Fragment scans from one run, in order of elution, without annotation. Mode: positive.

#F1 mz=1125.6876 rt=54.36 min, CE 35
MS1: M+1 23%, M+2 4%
BEGIN PEAKS
peak 1067.667 100
peak 1066.833 94
peak 1107.635 33
peak 1106.607 22
peak 1066.125 21
peak 996.677 9
peak 995.524 9
peak 1039.642 5
peak 1038.600 5
peak 1097.585 5
peak 865.478 3
END PEAKS

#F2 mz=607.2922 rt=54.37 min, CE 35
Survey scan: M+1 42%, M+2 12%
BEGIN PEAKS
peak 547.307 100
peak 548.326 11
peak 395.298 6
peak 575.267 5
END PEAKS

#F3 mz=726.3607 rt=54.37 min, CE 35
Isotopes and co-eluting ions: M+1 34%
BEGIN PEAKS
peak 613.456 100
peak 708.534 76
peak 650.854 48
peak 707.374 47
peak 596.728 46
peak 540.142 29
peak 301.377 28
peak 224.056 28
peak 595.904 24
peak 626.913 22
peak 638.270 20
peak 687.513 20
peak 482.342 19
peak 414.083 18
peak 225.216 18
peak 473.195 17
peak 655.511 17
peak 409.917 17
peak 255.260 17
peak 543.097 16
peak 332.260 14
peak 614.695 13
END PEAKS

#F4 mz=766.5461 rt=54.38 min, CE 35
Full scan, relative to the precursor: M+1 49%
BEGIN PEAKS
peak 587.458 100
peak 654.617 27
peak 702.727 16
peak 569.319 14
peak 748.575 12
peak 731.303 12
peak 371.393 11
peak 655.743 10
peak 585.774 8
peak 335.319 7
peak 447.412 7
peak 612.142 7
peak 489.341 7
peak 474.277 6
peak 541.381 6
peak 687.071 5
peak 540.485 5
peak 653.619 5
peak 471.292 5
peak 566.621 5
peak 589.565 5
peak 505.397 5
END PEAKS

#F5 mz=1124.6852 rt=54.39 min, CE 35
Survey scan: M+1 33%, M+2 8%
BEGIN PEAKS
peak 1066.648 100
peak 1065.671 51
peak 1106.631 24
peak 1105.705 14
peak 995.633 7
peak 994.529 4
peak 1096.752 4
peak 1038.723 4
END PEAKS

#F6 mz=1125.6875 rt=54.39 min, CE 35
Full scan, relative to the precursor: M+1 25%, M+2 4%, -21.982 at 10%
BEGIN PEAKS
peak 1066.705 100
peak 1067.646 75
peak 1106.666 24
peak 1107.635 21
peak 1065.958 13
peak 995.649 6
peak 996.699 4
peak 1096.604 3
peak 1038.652 3
END PEAKS

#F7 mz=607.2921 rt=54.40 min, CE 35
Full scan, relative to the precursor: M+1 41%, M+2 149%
BEGIN PEAKS
peak 547.292 100
peak 548.390 11
peak 395.254 8
peak 575.269 5
END PEAKS

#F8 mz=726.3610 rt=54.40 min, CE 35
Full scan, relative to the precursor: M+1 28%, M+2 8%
BEGIN PEAKS
peak 613.195 100
peak 708.229 79
peak 503.403 76
peak 513.150 70
peak 304.968 59
peak 558.501 55
peak 613.853 55
peak 707.485 55
peak 300.998 54
peak 367.895 51
peak 597.435 44
peak 651.257 44
peak 614.716 42
peak 413.322 38
peak 283.024 36
peak 211.171 35
peak 693.185 33
peak 612.469 32
peak 627.287 29
peak 596.305 27
peak 231.108 27
peak 289.075 26
END PEAKS

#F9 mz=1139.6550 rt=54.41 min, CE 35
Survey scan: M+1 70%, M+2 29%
BEGIN PEAKS
peak 1081.591 100
peak 1121.625 38
peak 1010.493 4
END PEAKS

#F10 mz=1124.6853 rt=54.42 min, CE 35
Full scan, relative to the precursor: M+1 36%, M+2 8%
BEGIN PEAKS
peak 1066.612 100
peak 1065.612 51
peak 1106.629 24
peak 1105.617 13
peak 995.630 7
peak 994.577 4
peak 1038.698 4
peak 1096.677 4
END PEAKS

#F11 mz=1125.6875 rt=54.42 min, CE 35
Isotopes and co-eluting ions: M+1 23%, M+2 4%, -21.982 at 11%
BEGIN PEAKS
peak 1066.606 100
peak 1067.619 64
peak 1106.647 21
peak 1107.674 17
peak 995.675 7
peak 996.741 4
peak 1038.554 3
END PEAKS

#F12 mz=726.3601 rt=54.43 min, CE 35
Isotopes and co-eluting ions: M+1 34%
BEGIN PEAKS
peak 707.527 100
peak 708.383 74
peak 613.521 55
peak 612.732 40
peak 654.664 40
peak 528.111 36
peak 524.541 35
peak 635.717 31
peak 614.384 29
peak 479.494 27
peak 319.270 26
peak 624.466 25
peak 375.353 23
peak 694.588 23
peak 414.309 22
peak 627.474 21
peak 371.449 20
peak 484.906 19
peak 486.424 15
peak 328.333 14
peak 500.451 12
peak 367.073 11
END PEAKS

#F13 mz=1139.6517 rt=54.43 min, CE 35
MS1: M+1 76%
BEGIN PEAKS
peak 1081.600 100
peak 1121.573 37
peak 1010.646 4
END PEAKS

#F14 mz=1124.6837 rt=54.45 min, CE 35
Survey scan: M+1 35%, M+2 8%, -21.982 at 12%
BEGIN PEAKS
peak 1065.679 100
peak 1066.626 88
peak 1105.678 23
peak 1106.739 22
peak 994.591 8
peak 995.612 6
peak 1095.617 4
peak 1038.637 4
peak 1037.528 4
peak 1096.690 3
END PEAKS

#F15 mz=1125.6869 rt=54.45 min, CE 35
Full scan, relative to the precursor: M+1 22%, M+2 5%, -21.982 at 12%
BEGIN PEAKS
peak 1066.678 100
peak 1067.645 68
peak 1106.612 27
peak 1107.651 18
peak 1065.974 14
peak 995.535 9
peak 1096.609 5
peak 996.652 4
peak 1038.697 3
END PEAKS

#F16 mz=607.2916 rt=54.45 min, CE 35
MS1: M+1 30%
BEGIN PEAKS
peak 547.270 100
peak 548.292 12
peak 395.241 8
peak 575.272 5
END PEAKS

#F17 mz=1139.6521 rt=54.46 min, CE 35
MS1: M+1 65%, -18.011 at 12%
BEGIN PEAKS
peak 1081.610 100
peak 1121.630 37
peak 1010.596 4
peak 1053.500 4
END PEAKS

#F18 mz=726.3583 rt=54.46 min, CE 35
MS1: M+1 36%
BEGIN PEAKS
peak 707.419 100
peak 613.403 62
peak 227.193 35
peak 612.262 31
peak 655.355 29
peak 636.295 26
peak 627.622 26
peak 543.674 25
peak 598.285 22
peak 539.067 21
peak 614.392 19
peak 410.488 19
peak 551.213 18
peak 708.211 18
peak 584.599 18
peak 641.608 16
peak 283.191 15
peak 479.371 13
peak 413.257 12
peak 608.574 11
peak 610.356 9
peak 318.138 8
END PEAKS

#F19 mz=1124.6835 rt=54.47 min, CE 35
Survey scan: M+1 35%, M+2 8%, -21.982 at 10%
BEGIN PEAKS
peak 1066.628 100
peak 1065.633 76
peak 1106.659 25
peak 1105.739 18
peak 995.590 7
peak 994.559 6
peak 1096.718 4
peak 1038.651 4
peak 1095.581 3
peak 1037.756 3
END PEAKS

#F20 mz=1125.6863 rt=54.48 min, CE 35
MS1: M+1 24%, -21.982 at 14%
BEGIN PEAKS
peak 1066.575 100
peak 1067.642 70
peak 1106.656 23
peak 1107.678 17
peak 995.700 6
peak 996.676 4
peak 1097.707 4
peak 1096.661 4
peak 1038.698 3
END PEAKS

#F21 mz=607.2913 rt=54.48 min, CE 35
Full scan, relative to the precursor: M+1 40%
BEGIN PEAKS
peak 547.307 100
peak 548.367 15
peak 395.284 10
peak 575.219 6
END PEAKS

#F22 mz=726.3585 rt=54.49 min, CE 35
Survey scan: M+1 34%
BEGIN PEAKS
peak 613.592 100
peak 614.518 61
peak 708.512 60
peak 707.242 60
peak 640.386 52
peak 341.241 51
peak 526.585 48
peak 627.649 47
peak 318.202 45
peak 388.402 40
peak 653.420 39
peak 612.476 39
peak 681.861 37
peak 227.218 32
peak 596.480 32
peak 641.572 29
peak 469.531 28
peak 519.797 23
peak 595.150 23
peak 525.420 21
peak 514.470 20
peak 608.647 19
END PEAKS

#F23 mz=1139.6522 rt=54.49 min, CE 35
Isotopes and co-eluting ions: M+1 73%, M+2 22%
BEGIN PEAKS
peak 1081.653 100
peak 1121.664 41
peak 1081.018 11
peak 1010.606 4
peak 1121.057 4
peak 1111.690 3
peak 1053.694 3
END PEAKS

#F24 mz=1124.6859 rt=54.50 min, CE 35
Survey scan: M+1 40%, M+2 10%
BEGIN PEAKS
peak 1066.644 100
peak 1065.659 99
peak 1106.677 25
peak 1105.645 24
peak 994.598 7
peak 995.748 6
peak 1038.650 4
peak 1096.749 4
peak 1037.616 4
peak 1095.685 3
END PEAKS

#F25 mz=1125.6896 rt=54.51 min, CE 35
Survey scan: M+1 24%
BEGIN PEAKS
peak 1067.613 100
peak 1066.628 78
peak 1107.705 25
peak 1106.670 14
peak 996.684 6
peak 995.719 5
peak 1039.702 4
peak 1097.704 4
END PEAKS

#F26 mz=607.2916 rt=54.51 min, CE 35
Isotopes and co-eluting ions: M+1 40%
BEGIN PEAKS
peak 547.306 100
peak 548.394 13
peak 395.179 11
peak 575.220 6
peak 579.323 3
END PEAKS

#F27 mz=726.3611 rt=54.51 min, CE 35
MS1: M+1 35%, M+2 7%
BEGIN PEAKS
peak 708.983 100
peak 614.482 95
peak 613.604 72
peak 639.667 68
peak 609.461 49
peak 679.729 46
peak 682.697 36
peak 485.279 32
peak 612.362 30
peak 502.202 30
peak 352.233 28
peak 707.458 24
peak 497.585 23
peak 596.715 21
peak 524.699 20
peak 410.993 19
peak 526.640 18
peak 572.369 16
peak 396.416 14
peak 431.211 13
peak 627.871 10
peak 330.407 9
END PEAKS

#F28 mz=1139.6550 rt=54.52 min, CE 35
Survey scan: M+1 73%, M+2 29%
BEGIN PEAKS
peak 1081.590 100
peak 1121.693 41
peak 1010.520 5
peak 1053.541 4
peak 1111.683 3
END PEAKS

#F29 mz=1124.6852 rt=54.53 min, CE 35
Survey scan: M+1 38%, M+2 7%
BEGIN PEAKS
peak 1066.646 100
peak 1065.719 73
peak 1106.669 28
peak 1105.646 17
peak 995.590 7
peak 994.588 6
peak 1037.796 4
peak 1038.782 3
peak 1096.688 3
END PEAKS

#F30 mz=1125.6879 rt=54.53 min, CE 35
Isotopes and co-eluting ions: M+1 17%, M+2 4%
BEGIN PEAKS
peak 1067.650 100
peak 1066.670 65
peak 1107.676 26
peak 1106.667 16
peak 996.602 7
peak 1065.884 7
peak 995.578 6
peak 1039.566 4
peak 1097.792 3
END PEAKS

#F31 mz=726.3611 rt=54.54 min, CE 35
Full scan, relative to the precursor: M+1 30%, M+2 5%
BEGIN PEAKS
peak 708.177 100
peak 564.070 63
peak 468.326 45
peak 446.792 44
peak 548.512 43
peak 610.195 37
peak 613.255 33
peak 627.358 32
peak 413.088 31
peak 710.138 31
peak 639.063 31
peak 614.553 25
peak 707.444 25
peak 467.237 23
peak 595.618 22
peak 501.405 21
peak 369.330 21
peak 376.268 20
peak 592.504 20
peak 640.434 19
peak 693.677 19
peak 343.159 17
END PEAKS

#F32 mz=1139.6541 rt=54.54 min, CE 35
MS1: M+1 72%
BEGIN PEAKS
peak 1081.601 100
peak 1121.643 36
peak 1080.960 8
peak 1121.033 4
peak 1053.529 4
peak 1010.583 3
END PEAKS

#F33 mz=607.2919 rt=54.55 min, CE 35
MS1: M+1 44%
BEGIN PEAKS
peak 547.339 100
peak 548.314 12
peak 395.227 11
peak 575.217 6
END PEAKS

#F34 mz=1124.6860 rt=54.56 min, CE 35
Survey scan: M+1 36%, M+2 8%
BEGIN PEAKS
peak 1066.635 100
peak 1065.701 76
peak 1106.665 25
peak 1105.673 17
peak 995.580 8
peak 994.580 6
peak 1096.687 5
peak 1038.692 4
END PEAKS

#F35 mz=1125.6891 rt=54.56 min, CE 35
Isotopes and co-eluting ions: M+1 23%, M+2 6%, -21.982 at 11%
BEGIN PEAKS
peak 1066.608 100
peak 1067.623 58
peak 1106.675 22
peak 1107.640 16
peak 995.620 7
peak 996.650 4
peak 1096.645 4
peak 1038.704 3
END PEAKS

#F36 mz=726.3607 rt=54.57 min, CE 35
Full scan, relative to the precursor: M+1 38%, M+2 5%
BEGIN PEAKS
peak 707.636 100
peak 613.283 80
peak 614.304 73
peak 596.743 57
peak 654.466 42
peak 415.888 33
peak 708.497 28
peak 627.130 28
peak 694.807 23
peak 690.933 23
peak 516.863 22
peak 575.560 21
peak 608.417 19
peak 609.378 18
peak 395.876 18
peak 446.115 16
peak 665.587 16
peak 612.502 15
peak 640.566 14
peak 544.565 14
peak 526.644 13
peak 706.847 13
END PEAKS

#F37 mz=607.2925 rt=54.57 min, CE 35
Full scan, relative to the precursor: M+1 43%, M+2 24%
BEGIN PEAKS
peak 547.300 100
peak 548.310 15
peak 395.283 13
peak 575.266 5
END PEAKS

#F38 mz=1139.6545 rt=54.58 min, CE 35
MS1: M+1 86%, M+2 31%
BEGIN PEAKS
peak 1081.569 100
peak 1121.579 36
peak 1053.653 4
peak 1010.659 3
peak 1111.591 3
END PEAKS

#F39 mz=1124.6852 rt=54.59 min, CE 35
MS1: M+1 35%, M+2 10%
BEGIN PEAKS
peak 1066.587 100
peak 1065.643 86
peak 1106.674 24
peak 1105.677 21
peak 994.690 7
peak 995.715 7
peak 1038.675 5
peak 1096.736 4
peak 1095.664 3
peak 1037.643 3
END PEAKS

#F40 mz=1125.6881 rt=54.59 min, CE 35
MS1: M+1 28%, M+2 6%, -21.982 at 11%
BEGIN PEAKS
peak 1066.679 100
peak 1067.650 76
peak 1106.646 22
peak 1107.674 20
peak 1065.944 15
peak 995.631 7
peak 996.726 4
peak 1096.667 3
peak 1039.721 3
peak 1038.647 3
END PEAKS

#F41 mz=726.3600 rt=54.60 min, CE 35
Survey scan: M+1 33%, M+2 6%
BEGIN PEAKS
peak 613.443 100
peak 708.169 60
peak 612.537 45
peak 707.081 30
peak 627.646 24
peak 609.377 18
peak 683.591 16
peak 411.233 14
peak 341.322 13
peak 640.698 12
peak 522.388 11
peak 627.008 11
peak 614.370 11
peak 318.289 11
peak 619.874 10
peak 503.301 10
peak 525.313 9
peak 656.476 9
peak 412.909 9
peak 559.966 8
peak 567.734 8
peak 623.050 8
END PEAKS

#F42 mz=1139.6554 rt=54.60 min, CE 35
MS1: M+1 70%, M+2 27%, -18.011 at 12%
BEGIN PEAKS
peak 1081.610 100
peak 1121.613 38
peak 1010.632 4
peak 1053.559 3
END PEAKS

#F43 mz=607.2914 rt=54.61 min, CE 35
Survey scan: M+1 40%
BEGIN PEAKS
peak 547.302 100
peak 548.343 15
peak 395.279 12
peak 575.212 5
END PEAKS

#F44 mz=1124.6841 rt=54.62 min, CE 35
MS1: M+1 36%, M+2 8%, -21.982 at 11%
BEGIN PEAKS
peak 1065.619 100
peak 1066.638 89
peak 1105.650 23
peak 1106.666 23
peak 994.554 7
peak 995.689 7
peak 1037.659 4
peak 1095.654 4
peak 1038.686 4
peak 1096.745 4
END PEAKS

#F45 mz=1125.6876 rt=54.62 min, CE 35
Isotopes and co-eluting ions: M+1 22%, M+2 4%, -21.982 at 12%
BEGIN PEAKS
peak 1067.642 100
peak 1066.555 64
peak 1107.701 26
peak 1106.786 16
peak 996.618 7
peak 1097.636 5
peak 995.622 5
peak 1039.690 3
END PEAKS

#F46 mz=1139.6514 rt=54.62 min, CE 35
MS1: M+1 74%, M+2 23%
BEGIN PEAKS
peak 1081.559 100
peak 1121.626 39
peak 1010.551 5
END PEAKS

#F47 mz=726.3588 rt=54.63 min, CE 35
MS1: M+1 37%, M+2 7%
BEGIN PEAKS
peak 613.357 100
peak 708.253 91
peak 627.644 36
peak 626.555 31
peak 367.939 19
peak 433.259 18
peak 612.648 17
peak 284.321 16
peak 521.375 15
peak 406.011 15
peak 441.030 14
peak 655.583 14
peak 592.648 13
peak 420.365 13
peak 635.798 13
peak 666.484 13
peak 597.429 13
peak 318.193 11
peak 500.320 11
peak 631.455 11
peak 462.947 10
peak 367.257 10
END PEAKS

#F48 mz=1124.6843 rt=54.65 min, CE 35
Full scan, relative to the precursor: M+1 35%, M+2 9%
BEGIN PEAKS
peak 1066.664 100
peak 1065.650 72
peak 1106.644 26
peak 1105.623 17
peak 995.665 6
peak 994.563 4
peak 1096.652 4
peak 1038.644 4
END PEAKS

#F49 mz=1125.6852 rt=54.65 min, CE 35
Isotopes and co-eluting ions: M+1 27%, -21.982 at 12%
BEGIN PEAKS
peak 1066.677 100
peak 1067.655 67
peak 1106.633 26
peak 1107.657 17
peak 1066.016 16
peak 995.642 8
peak 1038.692 4
peak 996.664 4
peak 1096.541 3
peak 1039.638 3
END PEAKS

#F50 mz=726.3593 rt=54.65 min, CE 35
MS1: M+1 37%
BEGIN PEAKS
peak 613.593 100
peak 655.240 48
peak 696.030 46
peak 499.258 42
peak 614.553 34
peak 596.232 25
peak 708.270 22
peak 707.560 19
peak 467.220 18
peak 527.619 16
peak 693.507 15
peak 622.484 14
peak 495.159 14
peak 552.579 14
peak 517.400 13
peak 554.711 12
peak 528.467 11
peak 374.970 11
peak 317.348 11
peak 529.124 11
peak 319.000 10
peak 336.152 10
END PEAKS

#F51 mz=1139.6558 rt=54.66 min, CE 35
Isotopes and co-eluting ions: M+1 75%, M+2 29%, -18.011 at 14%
BEGIN PEAKS
peak 1081.604 100
peak 1121.612 38
peak 1010.571 4
peak 1053.546 3
END PEAKS

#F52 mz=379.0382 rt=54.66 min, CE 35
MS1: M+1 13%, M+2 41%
BEGIN PEAKS
peak 311.012 100
peak 310.150 45
END PEAKS

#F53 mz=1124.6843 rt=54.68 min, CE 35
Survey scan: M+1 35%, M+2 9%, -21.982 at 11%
BEGIN PEAKS
peak 1066.614 100
peak 1065.618 67
peak 1106.753 21
peak 1105.826 20
peak 995.684 7
peak 994.593 6
peak 1096.740 3
peak 1038.692 3
END PEAKS

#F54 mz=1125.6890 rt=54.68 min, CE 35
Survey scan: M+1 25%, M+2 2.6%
BEGIN PEAKS
peak 1066.689 100
peak 1067.651 71
peak 1106.617 27
peak 1066.079 22
peak 1107.663 19
peak 995.663 9
peak 1038.564 4
peak 996.710 4
peak 1096.611 4
peak 1039.645 3
END PEAKS

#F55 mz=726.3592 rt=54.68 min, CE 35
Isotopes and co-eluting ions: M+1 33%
BEGIN PEAKS
peak 613.455 100
peak 707.736 49
peak 708.518 31
peak 612.393 23
peak 664.375 22
peak 637.509 19
peak 595.719 19
peak 596.614 17
peak 709.319 14
peak 319.178 13
peak 484.392 12
peak 589.414 10
peak 398.693 9
peak 639.545 9
peak 633.390 9
peak 374.228 9
peak 609.384 9
peak 680.059 9
peak 469.365 8
peak 320.065 8
peak 567.575 7
peak 281.143 7
END PEAKS

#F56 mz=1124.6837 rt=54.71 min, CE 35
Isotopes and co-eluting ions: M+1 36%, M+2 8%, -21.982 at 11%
BEGIN PEAKS
peak 1065.676 100
peak 1066.649 97
peak 1106.677 24
peak 1105.651 23
peak 994.649 7
peak 995.680 6
peak 1038.710 4
peak 1096.799 4
peak 1095.721 3
peak 1037.663 3
END PEAKS

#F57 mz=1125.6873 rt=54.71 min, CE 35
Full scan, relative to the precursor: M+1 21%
BEGIN PEAKS
peak 1067.618 100
peak 1066.626 71
peak 1107.664 27
peak 1106.665 13
peak 995.787 6
peak 996.759 6
peak 1039.692 4
peak 1097.603 4
peak 1096.669 3
peak 1038.728 3
END PEAKS

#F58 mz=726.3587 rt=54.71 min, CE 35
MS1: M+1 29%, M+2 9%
BEGIN PEAKS
peak 613.080 100
peak 707.349 86
peak 709.473 43
peak 318.278 38
peak 596.190 38
peak 655.570 28
peak 627.543 25
peak 629.388 24
peak 536.580 24
peak 614.525 21
peak 371.793 21
peak 455.457 18
peak 485.058 18
peak 586.018 17
peak 469.547 16
peak 290.909 16
peak 368.439 13
peak 708.242 13
peak 613.783 12
peak 630.228 9
peak 545.467 9
peak 334.374 8
END PEAKS

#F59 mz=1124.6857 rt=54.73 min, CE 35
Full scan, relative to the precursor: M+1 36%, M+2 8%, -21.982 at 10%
BEGIN PEAKS
peak 1065.678 100
peak 1066.646 98
peak 1106.676 27
peak 1105.681 22
peak 994.553 8
peak 995.656 6
peak 1038.638 5
peak 1095.574 5
peak 1096.693 4
peak 1037.713 3
END PEAKS

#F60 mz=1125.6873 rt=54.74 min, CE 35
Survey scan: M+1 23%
BEGIN PEAKS
peak 1066.583 100
peak 1067.611 89
peak 1107.675 22
peak 1106.638 22
peak 995.659 7
peak 996.692 5
peak 1096.623 4
peak 1038.642 4
peak 1097.634 3
END PEAKS

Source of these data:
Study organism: Brassica oleracea var. capitata
MS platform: LTQ-FT (Thermo Fisher Scientific)
Sample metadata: tissue: leaf; cultivar: Kinkei201gou; organism: Brassica oleracea var. capitata
Study: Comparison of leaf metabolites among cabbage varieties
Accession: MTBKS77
